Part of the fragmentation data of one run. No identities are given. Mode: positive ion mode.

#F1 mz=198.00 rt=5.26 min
51.36:28 55.45:33 82.27:29 89.48:30 91.26:40 92.70:28 97.57:21 102.46:20 107.17:14 120.90:39 120.96:30 122.95:30 127.02:42 130.81:33 133.56:32 138.96:91 138.98:19 139.96:42 140.96:55 150.97:27 156.96:100 157.96:24 158.04:9 158.33:18 158.97:29 159.00:36 161.91:31 163.96:34 168.06:30 174.97:49 175.96:22 175.98:26 176.98:87 184.79:22 189.04:27 194.92:25

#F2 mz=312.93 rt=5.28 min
78.12:28 89.43:28 107.34:36 107.74:41 111.09:32 119.71:40 140.40:37 146.87:17 153.02:24 173.13:41 189.99:24 213.10:45 220.88:32 224.90:57 228.89:31 239.89:52 239.94:52 248.90:26 256.90:25 258.89:100 258.96:33 259.89:34 259.94:38 267.28:21 276.91:77 277.90:33 278.91:47 279.83:23 279.91:34 294.92:44 295.91:41 296.92:18 312.95:18

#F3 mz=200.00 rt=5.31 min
76.95:19 91.38:22 103.92:15 110.02:11 115.91:21 119.73:6 120.41:14 120.52:17 120.95:13 120.96:23 122.95:49 123.69:19 127.94:18 138.95:54 138.99:18 139.94:13 140.80:13 140.96:22 140.98:23 156.45:12 156.96:32 157.97:25 158.46:11 158.97:45 160.97:16 168.95:25 174.97:100 175.98:12 176.98:55 177.87:12 177.98:19 178.42:7 178.99:18 192.31:10 194.91:14 194.99:18

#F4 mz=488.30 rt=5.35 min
116.11:17 138.15:12 147.08:15 213.10:11 235.13:9 269.92:16 294.11:15 296.81:15 314.86:22 315.86:13 332.87:10 333.86:18 350.88:19 352.82:18 354.82:21 355.48:20 356.74:22 363.62:13 364.49:14 365.18:20 368.87:10 376.64:24 388.88:12 401.16:17 413.17:24 413.26:41 423.10:16 428.85:14 431.85:12 444.82:11 446.87:36 470.29:22 471.30:20 486.28:15 488.30:100 488.37:12

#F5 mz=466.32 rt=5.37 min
45.20:29 59.27:30 93.07:33 97.11:27 104.71:26 105.07:30 123.08:26 131.69:28 143.08:44 145.10:28 147.57:26 157.10:38 158.08:42 159.12:28 161.13:26 175.12:26 175.14:26 180.12:26 181.61:29 190.13:26 194.11:29 195.12:31 199.15:100 209.13:90 225.17:37 227.18:32 251.17:27 254.19:29 279.21:35 318.20:39 329.88:27 337.25:39 380.33:29 412.28:43 422.75:29 422.85:31

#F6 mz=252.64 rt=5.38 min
80.38:47 87.47:38 102.44:37 114.66:28 120.96:24 134.94:33 137.06:30 138.96:32 140.09:32 140.92:43 144.00:39 158.93:35 161.47:25 168.97:32 170.96:40 171.04:22 176.93:44 180.92:38 181.91:23 185.90:35 186.96:30 191.95:37 194.95:26 198.91:69 198.94:61 199.92:33 200.91:33 200.93:18 216.94:100 217.93:46 224.91:47 230.92:28 232.94:43 234.94:96 235.91:39 252.97:27

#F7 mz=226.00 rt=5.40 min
72.38:45 75.85:16 104.96:34 104.97:12 110.25:41 116.68:40 120.95:47 127.06:52 129.04:30 134.94:46 135.05:56 137.13:19 138.96:49 139.00:46 139.04:13 139.96:34 140.98:35 145.93:44 148.96:48 156.98:38 164.93:65 165.05:47 174.98:100 179.08:60 180.94:44 184.97:37 192.44:69

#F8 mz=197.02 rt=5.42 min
47.92:27 48.09:20 58.76:11 64.58:14 70.66:35 95.48:27 97.99:20 99.96:27 102.29:30 103.53:15 106.99:33 111.66:40 116.93:22 117.51:33 117.93:23 120.94:40 120.95:35 129.06:16 137.95:34 138.95:56 139.95:18 140.25:33 140.96:22 144.94:27 156.96:89 158.96:21 158.98:30 161.93:20 168.50:28 174.98:100 175.97:29 176.03:9 176.97:23 179.46:31 193.00:25 195.09:25

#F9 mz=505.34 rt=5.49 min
70.44:23 91.37:14 123.05:25 130.06:16 165.48:15 203.45:23 219.00:10 219.10:23 227.18:30 262.83:29 277.10:13 304.73:18 311.12:18 324.90:18 336.76:17 339.20:17 359.20:18 364.42:21 368.37:23 370.90:9 376.84:19 381.83:26 386.57:10 387.51:18 390.81:13 395.82:24 396.86:18 414.36:21 417.83:18 426.80:14 432.28:24 452.13:13 470.82:24 505.33:100 505.41:11 505.53:10

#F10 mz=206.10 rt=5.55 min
70.73:8 75.26:12 85.71:10 95.82:14 97.97:9 98.36:11 99.17:4 99.41:6 101.04:14 104.95:9 122.41:14 127.04:11 128.05:38 129.05:13 129.71:11 138.96:10 146.92:15 156.98:13 169.06:9 174.94:12 174.98:19 176.06:9 176.94:9 177.07:12 178.08:36 178.95:9 179.08:14 180.31:20 181.07:10 184.97:11 189.07:10 194.70:6 194.90:15 203.08:10 204.08:22 206.10:100

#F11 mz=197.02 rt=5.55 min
56.40:21 56.67:30 57.15:30 57.83:25 59.08:22 59.66:27 96.94:34 106.99:23 108.14:21 109.75:8 120.96:15 138.72:23 138.95:83 139.96:28 140.30:5 140.81:9 140.92:8 140.97:35 149.00:28 149.20:31 150.96:36 156.96:67 158.97:36 158.99:27 173.58:32 174.98:100 175.99:15 176.98:26 178.63:7 184.45:18 191.06:22 192.98:24 194.98:29

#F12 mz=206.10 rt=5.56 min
45.91:16 59.91:11 76.85:12 79.45:11 88.28:15 104.96:15 111.24:12 120.96:16 121.66:13 121.96:15 128.05:54 129.06:15 130.06:21 139.73:17 140.30:13 144.00:17 146.06:13 147.12:13 151.06:14 152.07:15 152.95:14 165.98:18 174.98:13 175.91:15 176.06:18 177.07:13 178.08:100 178.95:17 179.08:12 185.87:14 194.91:12 200.93:12 203.07:13 203.92:13 204.08:77 206.10:75

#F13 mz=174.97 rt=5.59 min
52.52:12 70.71:19 72.42:34 81.04:25 82.36:41 92.96:36 97.95:54 106.96:49 115.97:31 116.94:45 118.93:44 120.96:50 122.95:48 133.98:59 134.94:47 135.98:20 138.93:46 138.95:100 139.95:36 142.98:52 145.81:9 155.91:30 156.43:39 156.96:78 157.98:41 158.97:40 160.28:22 168.92:8 174.97:62

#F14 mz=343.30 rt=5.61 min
53.85:14 81.08:15 84.17:16 95.09:16 109.10:20 119.04:18 123.04:15 124.95:15 138.81:17 161.97:14 169.66:15 178.08:21 183.18:32 184.18:19 184.92:14 215.10:18 224.11:15 226.14:15 228.95:20 231.04:19 240.23:100 240.55:16 241.24:14 242.25:16 247.90:15 249.90:14 252.96:14 258.91:14 259.20:21 263.88:17 296.87:18 297.90:14 298.85:16 299.46:14 320.92:17 322.88:14

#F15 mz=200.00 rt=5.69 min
59.81:36 61.13:21 79.54:38 79.63:32 83.94:34 88.04:39 96.94:31 99.81:19 102.76:20 105.07:24 107.02:34 120.95:29 121.96:22 122.35:36 122.95:36 124.94:32 128.41:33 134.95:46 138.95:77 140.96:31 145.96:28 154.08:41 156.96:100 157.96:34 158.97:99 163.96:44 166.18:21 168.97:49 174.52:22 174.98:29 175.97:25 176.97:18 180.92:18 192.98:23 195.00:37 198.01:39

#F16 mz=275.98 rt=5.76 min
50.46:24 71.88:26 106.99:24 109.62:25 116.93:33 117.95:27 123.94:22 134.68:20 151.89:30 153.63:20 164.18:4 164.88:31 167.20:21 178.82:13 180.91:26 180.95:28 194.91:19 198.92:21 199.49:7 199.93:26 208.92:29 216.94:100 217.95:23 219.94:15 230.94:39 234.95:73 234.97:25 235.34:7 236.96:23 240.69:7 248.94:21 252.96:45 255.18:12 274.19:12

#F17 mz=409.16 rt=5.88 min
113.00:19 126.95:15 129.95:16 195.03:21 201.99:11 202.11:15 208.06:15 232.96:20 271.04:18 276.90:15 282.34:13 289.10:28 292.91:14 298.83:14 309.08:14 315.20:14 316.87:29 320.90:11 321.47:15 326.40:20 332.86:11 334.84:12 347.40:17 349.86:15 352.87:12 360.27:14 364.88:11 370.88:13 373.38:14 375.50:22 387.21:13 396.87:14 408.98:12 409.01:19 409.16:100 409.21:14

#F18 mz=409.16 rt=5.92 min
62.73:4 67.37:5 80.90:4 98.61:4 103.06:5 105.72:5 106.07:4 121.06:5 131.06:6 136.99:4 153.54:5 158.10:5 162.04:4 182.08:5 202.11:6 204.60:4 233.93:5 234.06:4 239.41:6 256.61:4 284.96:5 289.11:10 291.02:5 297.85:4 299.86:6 300.85:5 302.61:4 307.85:4 312.03:4 316.86:6 330.38:5 334.89:4 337.83:4 357.25:4 368.89:5 409.16:100

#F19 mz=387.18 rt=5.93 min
45.60:11 47.85:10 52.02:10 52.20:9 55.08:7 55.79:8 58.74:8 60.56:11 72.25:8 78.26:8 79.33:10 86.06:8 93.07:9 94.39:8 103.06:12 105.07:100 106.07:33 111.04:8 118.03:11 121.06:27 122.10:8 147.07:7 218.16:8 232.84:9 243.90:11 254.99:7 266.42:8 273.00:10 277.31:10 284.94:10 314.86:10 321.40:10 325.10:10 336.36:7 341.86:8 350.90:8

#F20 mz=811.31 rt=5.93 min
272.70:3 331.05:3 384.76:4 425.14:100 426.14:28 427.13:11 428.14:4

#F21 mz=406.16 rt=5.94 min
49.04:60 88.45:35 93.07:72 105.07:25 116.29:32 125.00:91 142.99:23 158.13:34 179.81:45 185.02:63 190.24:95 191.56:63 196.33:66 202.24:18 222.06:100 233.91:80 244.98:48 248.40:91 249.80:43 285.03:38 288.87:40 289.10:68 290.11:49 292.01:38 297.37:68 310.22:11 325.10:49 326.86:57 328.24:31 328.31:65 332.05:51 349.86:52 352.41:55 372.47:43

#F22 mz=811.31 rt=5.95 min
91.05:11 96.50:14 99.83:9 158.96:8 191.12:13 272.10:4 295.62:17 346.13:9 380.59:9 406.53:14 409.15:14 416.92:12 425.14:100 425.22:9 425.60:7 426.14:42 426.20:12 426.30:11 427.14:27 427.33:7 428.14:5 428.18:4 428.41:5 429.75:9 482.93:12 544.71:10 567.64:5 584.77:11 641.58:5 658.71:12 674.97:5 685.69:6 725.21:11 808.47:13 809.54:5 811.51:7

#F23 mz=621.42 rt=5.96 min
175.03:10 237.72:30 289.09:14 311.83:20 378.82:12 409.17:100 410.17:18 410.20:20 419.82:23 438.74:22 459.90:15 478.84:21 480.28:15 500.82:10 502.81:14 504.29:15 526.78:25 564.38:6 579.35:11 619.38:10 619.42:14 621.28:23 621.41:71

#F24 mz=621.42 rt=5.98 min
164.60:13 168.91:21 193.99:14 211.14:17 259.11:13 333.00:16 408.03:22 409.18:17 455.37:11 471.93:9 494.68:14 514.81:13 545.34:11 546.79:12 548.74:17 573.14:14 574.50:12 587.72:12 613.94:7 619.16:4 621.42:100

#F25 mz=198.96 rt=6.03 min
45.46:10 50.59:22 53.08:10 64.38:12 68.85:23 77.15:27 87.42:35 93.08:37 94.57:6 102.83:19 119.99:22 120.95:27 122.94:36 134.95:27 138.95:29 140.96:57 141.97:23 156.96:76 158.97:46 168.97:35 174.97:100 176.97:34 176.99:28 179.23:17 187.00:23 188.93:18 192.44:29 194.91:34

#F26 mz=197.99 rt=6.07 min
55.48:16 74.22:24 82.95:10 86.32:16 114.10:28 118.66:11 120.95:18 122.95:32 123.47:23 124.92:14 132.54:29 138.95:44 140.96:49 151.96:21 152.95:24 154.94:18 155.04:13 156.96:100 156.99:18 156.99:27 157.95:21 158.97:45 159.98:4 166.97:27 168.96:18 174.98:57 175.42:8 176.98:19 193.80:7 193.97:19

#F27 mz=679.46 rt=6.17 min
95.05:21 251.09:19 291.15:32 291.18:18 293.14:10 293.16:31 328.03:15 335.16:13 346.85:13 364.82:23 395.21:16 398.83:17 409.18:21 418.75:19 423.14:18 426.17:18 449.23:17 457.19:14 469.01:20 510.67:7 555.99:6 557.91:21 562.01:25 583.36:18 588.53:16 610.75:25 612.74:25 675.36:16 676.25:7 677.40:21 677.46:16 679.33:16 679.46:100

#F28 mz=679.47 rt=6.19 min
45.53:14 95.01:12 109.10:17 114.97:16 146.07:17 149.73:6 228.93:7 278.75:29 303.19:13 349.20:12 408.87:14 425.16:17 428.51:7 480.82:16 481.76:8 500.55:11 505.87:13 519.26:7 531.81:9 546.37:10 547.78:8 557.77:14 568.72:10 576.76:17 580.29:11 603.40:7 612.28:10 621.45:5 630.80:16 633.30:10 640.74:9 671.75:7 676.41:10 677.38:6 677.91:9 679.46:100

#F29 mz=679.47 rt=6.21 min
62.12:13 235.27:16 270.98:20 277.15:21 409.17:15 437.20:17 448.78:14 460.78:15 478.77:18 494.74:18 506.18:8 513.71:9 528.30:19 546.75:8 556.76:18 562.79:21 564.76:17 614.19:12 618.96:16 657.11:15 677.42:17 679.35:7 679.45:100

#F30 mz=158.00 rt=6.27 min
68.62:58 115.97:100 116.02:16 126.98:54 133.98:90

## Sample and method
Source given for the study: Actinomyces
MS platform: maXis
Study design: Fractions of extracts from 39 marine-derived actinomycete bacterial strains were analysed by LC-MS for natural product discovery. Solvent blanks are interspersed between samples. No experimental comparison is designed.
Project: ICBG Stuffs Upload
Keywords: proteomics
MassIVE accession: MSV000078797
